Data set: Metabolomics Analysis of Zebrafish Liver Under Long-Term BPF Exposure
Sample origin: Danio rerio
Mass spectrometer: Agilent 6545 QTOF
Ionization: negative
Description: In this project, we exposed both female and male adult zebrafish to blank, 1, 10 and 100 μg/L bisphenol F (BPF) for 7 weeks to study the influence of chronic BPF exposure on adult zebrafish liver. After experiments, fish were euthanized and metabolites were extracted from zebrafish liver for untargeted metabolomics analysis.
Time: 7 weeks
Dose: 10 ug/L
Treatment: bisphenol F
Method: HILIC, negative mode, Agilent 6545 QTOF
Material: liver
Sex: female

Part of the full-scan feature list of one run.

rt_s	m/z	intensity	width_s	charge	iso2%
528	156.9	9.4e2	8	-	-
528	260.9	7.5e2	13	-	-
528	436.8	5.3e2	5	-	-
528	398.8	5.1e2	5	-	-
529	75.0	1.1e3	11	-	-
530	101.0	1.2e3	11	-	-
531	320.8	7.0e2	10	-	-
531	276.9	6.9e2	10	-	-
531	282.9	5.6e2	11	-	-
532	220.9	3.0e3	10	-	-
532	222.9	4.9e2	9	-	-
533	138.9	5.6e3	10	-	-
533	182.9	5.3e3	11	-	-
534	204.9	2.6e3	9	-	-
534	140.9	4.7e2	13	-	-
535	244.9	6.1e2	8	-	-
536	101.0	2.1e4	11	-	-
536	123.0	5.2e3	9	-	-
536	145.0	3.2e3	13	-	-
536	167.0	3.1e3	9	-	-
536	188.9	1.3e3	8	-	-
538	579.0	1.8e3	9	1	-
538	91.0	1.5e3	23	-	-
538	85.0	6.3e2	10	-	-
547	91.0	1.4e3	6	-	-
550	145.1	8.4e2	10	-	-
556	173.1	1.5e3	11	-	-
559	194.9	6.4e2	99	-	-
561	133.0	7.7e2	207	-	-
563	320.1	1.6e3	9	-	-
564	302.1	4.6e2	8	-	-
565	83.0	4.7e2	24	-	-
585	173.0	2.3e3	122	-	-
590	77.0	6.3e2	163	-	-
596	96.0	5.3e2	187	-	-
606	154.9	5.3e2	133	-	-
607	95.0	7.9e3	285	-	-
655	104.0	1.3e3	291	-	-
831	156.9	8.1e2	139	-	-
833	175.0	4.9e3	233	-	-
